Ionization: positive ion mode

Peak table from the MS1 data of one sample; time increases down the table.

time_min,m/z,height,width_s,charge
7.17,257.194,3.5e1,4,-
7.18,692.356,8.1e0,3,-
7.19,360.269,3.3e1,4,-
7.19,171.991,1.3e1,5,-
7.19,135.113,1.3e1,4,-
7.20,154.993,3.0e1,5,-
7.21,115.964,2.2e1,14,-
7.23,497.130,2.3e1,5,-
7.25,157.999,1.8e1,6,-
7.25,236.940,1.3e1,7,-
7.25,145.926,1.2e1,5,-
7.26,143.961,2.2e1,12,-
7.26,117.961,1.3e1,8,-
7.26,303.890,1.2e1,7,-
7.28,201.007,2.3e1,11,-
7.28,156.973,1.9e1,5,-
7.30,185.986,1.5e1,5,-
7.30,165.991,8.1e0,6,-
7.32,182.983,2.8e1,6,-
7.32,102.020,1.1e1,3,-
7.32,204.973,7.1e0,4,-
7.33,154.997,3.3e1,8,-
7.34,113.010,9.1e0,8,-
7.34,137.985,7.1e0,5,-
7.35,159.962,1.9e1,8,-
7.35,241.880,1.8e1,5,-
7.37,114.971,1.6e1,11,-
7.38,102.091,2.4e1,17,-
7.42,236.940,1.1e1,2,-
7.43,117.960,1.1e1,3,-
7.44,154.997,4.2e1,3,-
7.45,258.886,1.5e1,8,-
7.45,112.519,1.4e1,4,-
7.45,159.970,1.3e1,4,-
7.46,102.094,2.5e1,13,-
7.47,115.965,2.4e1,11,-
7.47,143.953,1.2e1,6,-
7.47,138.971,8.1e0,3,-
7.48,111.520,1.6e1,15,-
7.48,126.958,1.2e1,4,-
